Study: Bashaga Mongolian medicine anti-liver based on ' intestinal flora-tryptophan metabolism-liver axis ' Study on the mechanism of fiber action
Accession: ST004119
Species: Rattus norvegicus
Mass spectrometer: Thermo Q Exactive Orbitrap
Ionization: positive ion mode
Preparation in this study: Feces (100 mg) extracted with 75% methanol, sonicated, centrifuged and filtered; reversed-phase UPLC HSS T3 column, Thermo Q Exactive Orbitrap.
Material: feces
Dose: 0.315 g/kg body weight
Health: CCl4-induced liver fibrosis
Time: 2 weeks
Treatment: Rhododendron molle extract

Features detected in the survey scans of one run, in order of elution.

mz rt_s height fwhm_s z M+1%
184.1081 174 1.4e6 12 - -
238.1072 174 1.3e6 12 - -
256.1178 174 1.3e6 15 - -
169.0972 174 1.2e6 17 - -
285.1444 174 1.2e6 17 - -
196.1445 174 1.2e6 8 - -
318.2021 174 1.1e6 8 - -
154.0863 174 1.1e6 14 - -
204.1595 174 9.1e5 13 - -
241.1182 174 8.8e5 21 - -
185.1286 174 8.0e5 25 - -
332.1811 174 7.6e5 15 - -
253.1182 174 7.4e5 29 - -
159.0765 174 6.7e5 10 - -
294.1811 174 6.5e5 17 - -
177.1024 174 6.5e5 15 - -
312.1550 174 5.7e5 23 - -
278.1500 174 5.5e5 8 - -
266.1385 174 5.0e5 23 - -
208.0967 174 4.6e5 15 - -
340.1864 174 4.3e5 27 - -
168.1020 174 4.1e5 17 - -
312.1916 174 4.0e5 29 - -
243.0977 174 3.3e5 23 - -
274.1287 174 3.3e5 29 - -
328.1864 174 3.0e5 21 - -
251.1389 176 2.1e6 19 - -
199.1806 176 2.1e6 8 - -
281.1495 176 1.9e6 19 - -
288.1917 176 1.9e6 10 - -
111.9687 176 1.7e6 69 - -
346.1969 176 1.0e6 15 - -
181.1336 176 9.7e5 12 - -
234.1238 176 9.0e5 12 - -
237.1232 176 8.1e5 33 - -
272.1604 176 7.3e5 21 - -
154.9669 176 7.3e5 52 - -
241.1545 176 6.9e5 19 - -
316.1865 176 4.8e5 19 - -
284.1494 176 4.7e5 19 - -
343.1974 176 4.4e5 15 - -
344.1814 176 3.9e5 25 - -
117.9599 176 3.5e5 29 - -
172.9775 176 3.3e5 19 - -
311.1236 176 3.0e5 12 - -
302.1706 176 2.9e5 13 - -
279.1339 178 2.0e6 10 1 17
208.1333 178 1.8e6 15 - -
242.1862 178 1.6e6 8 - -
360.2127 178 1.3e6 15 - -
332.2177 178 1.1e6 8 - -
180.0650 178 9.3e5 10 - -
252.1228 178 9.3e5 21 - -
213.1597 178 8.6e5 21 - -
200.0918 178 8.5e5 13 - -
244.1180 178 8.4e5 23 - -
199.1441 178 8.0e5 23 - -
343.1863 178 7.5e5 23 - -
247.1113 178 7.5e5 8 - -
295.1290 178 7.4e5 21 - -
114.9644 178 7.4e5 67 - -
238.1437 178 6.5e5 17 - -
276.1340 178 6.3e5 25 - -
212.1282 178 5.6e5 19 - -
338.1706 178 4.9e5 19 - -
254.1497 178 4.8e5 23 - -
213.0870 178 4.8e5 21 - -
323.1601 178 4.5e5 19 - -
112.9671 178 4.3e5 44 - -
284.1240 178 4.2e5 17 - -
307.1290 178 3.2e5 19 - -
116.9722 178 3.1e5 25 - -
118.0655 180 2.3e6 15 - -
260.1604 180 1.4e6 13 - -
270.1924 180 8.5e5 8 - -
242.1497 180 6.4e5 13 - -
228.1231 180 5.4e5 29 - -
350.1711 180 4.1e5 10 - -
221.0919 180 3.9e5 15 - -
324.1553 180 3.8e5 21 - -
326.2071 180 3.1e5 19 - -
203.1391 182 1.9e6 13 - -
202.1074 182 1.9e6 13 - -
220.1543 182 1.8e6 10 - -
265.1546 182 1.5e6 31 - -
184.0969 182 1.3e6 10 - -
348.1551 182 1.1e6 15 - -
110.5221 182 1.1e6 13 - -
219.1129 182 1.0e6 13 - -
250.1110 182 8.9e5 6 - -
148.1121 182 8.3e5 13 - -
314.2071 182 7.3e5 10 - -
183.0766 182 5.5e5 15 - -
267.1701 182 5.4e5 25 - -
362.1707 182 5.4e5 8 - -
218.0925 182 5.1e5 10 - -
302.1386 182 4.9e5 8 - -
235.1075 182 4.8e5 17 - -
125.9864 182 4.8e5 48 - -
236.1279 182 4.5e5 19 - -
322.1761 182 3.7e5 25 - -
355.1495 182 3.4e5 8 - -
142.1228 182 2.1e5 15 - -
116.0709 184 2.4e6 31 - -
140.0707 184 2.3e6 11 - -
257.1858 184 2.0e6 6 - -
250.2012 184 1.4e6 11 - -
206.0449 184 1.3e6 11 - -
302.2073 184 1.2e6 26 - -
339.1913 184 1.2e6 13 - -
156.1020 184 9.1e5 11 - -
374.2284 184 9.0e5 11 - -
198.1126 184 8.9e5 19 - -
304.1866 184 8.0e5 23 - -
216.1231 184 7.0e5 17 - -
155.0704 184 6.9e5 15 - -
211.1442 184 6.8e5 15 - -
215.0915 184 6.8e5 15 - -
268.1543 184 6.3e5 13 - -
130.0653 184 6.1e5 15 - -
296.1605 184 6.1e5 25 - -
330.2021 184 5.6e5 17 - -
301.1756 184 5.0e5 23 - -
254.1023 184 5.0e5 27 - -
337.1755 184 4.9e5 21 - -
293.1493 184 4.7e5 19 - -
274.1760 184 4.5e5 19 - -
291.1337 184 4.4e5 17 - -
307.1652 184 4.2e5 28 - -
366.1657 184 4.0e5 17 - -
280.1545 184 3.9e5 17 - -
292.1290 184 3.9e5 13 - -
391.1857 184 3.5e5 19 - -
185.1173 184 3.4e5 13 - -
352.1863 184 3.4e5 21 - -
296.1969 184 3.1e5 11 - -
138.4801 184 2.9e5 26 - -
246.1238 184 2.4e5 15 - -
210.1602 187 2.5e6 8 - -
171.9930 187 1.3e6 55 - -
183.1017 187 1.3e6 13 - -
190.0499 187 1.1e6 11 - -
281.1858 187 9.6e5 8 - -
303.0062 187 9.1e5 8 - -
286.1760 187 7.8e5 27 - -
381.2271 187 7.4e5 19 - -
357.2127 187 6.7e5 11 - -
233.1284 187 5.9e5 13 - -
313.1394 187 5.2e5 29 - -
191.1180 187 4.8e5 23 - -
282.1812 187 4.6e5 17 - -
296.1497 187 3.7e5 21 - -
199.9880 187 3.1e5 51 - -
230.0482 189 2.3e6 6 - -
297.1808 189 2.3e6 11 - -
305.1706 189 2.3e6 8 - -
319.1653 189 1.7e6 13 - -
311.1600 189 1.4e6 17 - -
328.2230 189 1.3e6 11 - -
110.5222 189 1.2e6 13 - -
146.1176 189 1.1e6 11 - -
311.1961 189 1.0e6 13 - -
383.1812 189 8.6e5 8 - -
207.0765 189 8.4e5 8 - -
345.1809 189 8.1e5 6 - -
199.9754 189 7.9e5 25 - -
324.2170 189 7.2e5 8 - -
235.1440 189 7.1e5 17 - -
316.2231 189 7.0e5 8 - -
172.9564 189 6.8e5 25 - -
167.0817 189 5.6e5 6 - -
180.9898 189 5.5e5 34 - -
305.1495 189 5.1e5 15 - -
264.1593 189 5.1e5 11 - -
178.9907 189 5.1e5 100 - -
288.1808 189 4.5e5 13 - -
222.1489 189 4.5e5 17 - -
285.1807 189 3.9e5 15 - -
262.1649 189 3.9e5 17 - -
358.1968 189 3.7e5 15 - -
351.1916 189 3.2e5 13 - -
338.2071 189 2.9e5 8 - -
261.1233 189 2.9e5 23 - -
114.0666 189 2.2e5 11 - -
246.1701 189 1.9e5 15 - -
309.1808 191 2.5e6 13 1 16
248.1493 191 1.3e6 8 - -
190.1340 191 1.1e6 9 - -
335.1601 191 9.3e5 13 - -
150.0551 191 6.7e5 8 - -
321.1806 191 5.5e5 9 - -
359.2288 191 4.9e5 30 - -
197.0922 191 4.7e5 13 - -
209.0921 191 3.9e5 17 - -
376.1390 191 3.8e5 11 - -
277.1183 191 3.4e5 25 - -
255.0840 191 3.3e5 11 - -
337.1395 191 3.1e5 23 - -
394.1971 191 3.0e5 17 - -
280.0817 191 2.5e5 9 - -
306.1450 191 2.0e5 11 - -
234.1238 193 2.0e6 9 - -
134.0966 193 1.4e6 13 - -
249.1597 193 9.7e5 13 - -
188.1646 193 5.3e5 9 - -
457.1971 193 4.4e5 17 - -
253.0270 193 3.8e5 15 - -
193.1589 193 3.1e5 17 - -
141.0911 193 2.8e5 23 - -
263.1388 195 2.0e6 13 1 15
245.1284 195 1.0e6 13 - -
247.1077 195 8.6e5 11 - -
333.1809 195 6.2e5 13 - -
266.1751 195 5.7e5 11 - -
169.0861 195 2.8e5 24 - -
154.9967 195 1.9e5 9 - -
302.1963 197 2.6e6 9 - -
286.1438 197 1.4e6 9 - -
308.2430 197 1.0e6 13 - -
349.1755 197 9.7e5 11 - -
217.0972 197 9.2e5 11 - -
349.2647 197 8.0e5 6 - -
342.2386 197 7.3e5 13 - -
259.0825 197 6.9e5 9 - -
315.1667 197 6.8e5 11 - -
251.1752 197 6.3e5 19 - -
285.1235 197 5.9e5 9 - -
498.2803 197 5.2e5 11 - -
321.1445 197 4.7e5 26 - -
304.2116 197 4.5e5 11 - -
366.2020 197 4.3e5 30 - -
335.1964 197 4.1e5 11 - -
274.2011 197 3.6e5 23 - -
308.1856 197 3.5e5 17 - -
330.2385 199 1.5e6 11 - -
164.0706 199 1.4e6 11 - -
247.1441 199 1.0e6 13 - -
355.2226 199 2.9e5 11 - -
172.5201 201 2.1e6 9 - -
461.2281 201 1.3e6 9 - -
303.0063 201 8.6e5 9 - -
248.1395 201 7.9e5 9 - -
134.0602 201 7.4e5 9 - -
346.2626 201 6.6e5 15 - -
107.0734 201 5.5e5 9 - -
199.0966 201 5.2e5 30 - -
283.2012 201 4.9e5 11 - -
289.1180 201 4.8e5 19 - -
273.0618 201 4.5e5 9 - -
262.1187 201 3.7e5 13 - -
211.1694 201 3.4e5 19 - -
312.0527 201 2.9e5 19 - -
362.2078 201 2.3e5 11 - -
279.1703 204 2.0e6 9 - -
138.0551 204 1.9e6 9 - -
225.1485 204 1.2e6 11 - -
114.0918 204 1.2e6 17 - -
136.0394 204 1.1e6 7 - -
459.2126 204 1.0e6 9 - -
131.1563 204 9.5e5 9 - -
207.1381 204 8.8e5 11 - -
322.2013 204 8.2e5 13 - -
518.8911 204 7.6e5 9 2 73
283.1076 204 7.3e5 9 - -
375.1912 204 6.8e5 11 - -
241.1073 204 6.8e5 13 - -
354.1447 204 6.8e5 9 - -
130.1528 204 6.6e5 7 - -
289.1546 204 4.1e5 19 - -
336.1916 204 3.8e5 15 - -
236.1645 204 3.8e5 13 - -
281.0997 204 3.7e5 13 - -
333.2422 204 3.7e5 17 - -
313.1630 204 3.5e5 15 - -
316.2119 204 3.4e5 13 - -
183.0806 204 2.8e5 32 - -
482.2862 204 2.8e5 13 - -
380.2176 204 2.7e5 21 - -
376.2234 204 2.4e5 15 - -
165.9830 206 1.8e6 57 - -
232.1907 206 1.8e6 9 - -
333.1332 206 1.6e6 9 - -
344.2541 206 1.5e6 9 - -
367.2483 206 7.2e5 21 - -
161.0962 206 5.2e5 45 - -
178.0500 206 5.0e5 15 - -
318.1813 206 4.8e5 11 - -
201.1122 206 4.0e5 11 - -
100.5105 206 3.9e5 44 - -
364.2220 206 3.8e5 9 - -
243.1585 206 3.5e5 13 - -
412.2895 206 3.3e5 21 - -
308.2221 206 2.2e5 11 - -
267.1206 208 1.7e6 11 - -
283.1154 208 1.6e6 9 - -
225.1122 208 1.5e6 13 - -
229.1434 208 1.5e6 9 - -
217.1588 208 1.4e6 8 - -
109.0228 208 1.1e6 72 - -
222.0761 208 9.8e5 11 - -
174.0551 208 7.6e5 17 - -
269.1372 208 7.4e5 13 - -
227.1753 208 7.3e5 13 - -
160.0758 208 6.7e5 13 - -
520.4473 208 6.5e5 6 - -
637.2861 208 5.7e5 8 - -
315.0524 208 5.4e5 9 - -
195.9936 208 5.2e5 61 - -
392.2179 208 4.9e5 15 - -
147.0805 208 4.6e5 53 - -
176.0707 208 3.8e5 15 - -
239.0914 208 3.5e5 17 - -
102.0919 208 2.4e5 13 - -
129.0701 208 2.4e5 17 - -
127.0756 208 2.1e5 19 - -
177.1275 210 1.9e6 8 - -
181.1223 210 1.7e6 8 - -
110.5222 210 1.7e6 30 - -
197.0809 210 1.6e6 8 - -
149.1326 210 8.4e5 11 - -
245.1385 210 6.3e5 8 - -
254.0481 210 5.6e5 8 - -
405.2250 210 4.3e5 11 - -
125.0600 210 3.8e5 28 - -
277.1551 210 3.6e5 17 - -
158.9862 210 3.0e5 49 - -
154.9968 210 2.7e5 15 - -
123.1170 210 2.6e5 15 - -
109.0653 210 2.5e5 28 - -
152.9950 212 2.4e6 55 - -
196.0169 212 2.1e6 28 - -
717.4664 212 1.8e6 6 - -
437.1700 212 1.6e6 8 - -
133.1013 212 1.6e6 21 - -
144.1748 212 1.4e6 8 - -
251.1642 212 1.2e6 11 - -
382.2157 212 1.2e6 8 - -
462.2881 212 1.2e6 8 - -
250.1800 212 1.2e6 8 - -
248.1644 212 1.2e6 17 - -
131.0857 212 1.1e6 34 - -
398.3083 212 1.0e6 30 - -
155.9907 212 9.9e5 45 - -
138.9954 212 9.0e5 17 - -
149.0962 212 8.7e5 34 - -
225.1232 212 8.6e5 8 - -
466.2912 212 7.9e5 11 - -
484.3018 212 7.6e5 13 - -
165.0911 212 7.5e5 49 - -
150.0585 212 7.1e5 8 - -
167.1068 212 6.1e5 49 - -
673.2883 212 5.6e5 11 - -
166.9908 212 5.5e5 53 - -
252.1594 212 5.4e5 13 - -
153.0111 212 5.4e5 21 - -
111.9848 212 5.3e5 72 - -
330.2637 212 5.2e5 19 - -
153.9934 212 4.4e5 45 - -
181.0145 212 4.2e5 25 - -
312.1806 212 4.1e5 13 - -
167.9986 212 4.0e5 40 - -
107.0860 212 3.5e5 43 - -
169.1224 212 3.4e5 15 - -
155.9873 212 3.2e5 34 - -
105.0703 212 3.2e5 38 - -
123.0406 212 3.2e5 32 - -
667.2954 212 3.2e5 11 - -
794.6007 214 2.2e6 15 - -
611.3435 214 1.1e6 13 1 32
147.1169 214 7.8e5 53 - -
256.1179 214 5.4e5 21 - -
165.1275 214 3.5e5 32 - -
241.1434 214 2.7e5 25 - -
297.2212 214 2.6e5 17 - -
464.3347 216 6.0e5 11 - -
519.4155 219 1.3e6 13 - -
470.2648 219 7.9e5 8 - -
151.1119 219 7.6e5 32 - -
223.0966 219 7.2e5 15 - -
191.0703 219 6.3e5 32 - -
291.1702 219 5.7e5 8 - -
216.2323 219 5.1e5 8 - -
117.0702 219 4.4e5 40 - -
622.9687 219 4.2e5 8 - -
377.9537 219 4.0e5 13 - -
163.1482 219 3.7e5 19 - -
270.0423 221 2.5e6 9 - -
267.1590 221 2.4e6 11 - -
159.1169 221 2.4e6 11 - -
303.1703 221 2.2e6 11 1 21
349.2373 221 2.0e6 34 1 23
221.1537 221 1.8e6 21 - -
119.0858 221 1.5e6 11 - -
205.1588 221 1.5e6 11 - -
450.2961 221 1.3e6 13 - -
145.1013 221 1.2e6 34 - -
237.1485 221 1.2e6 32 - -
231.1380 221 1.1e6 13 - -
187.1483 221 9.6e5 11 - -
179.1067 221 9.6e5 21 - -
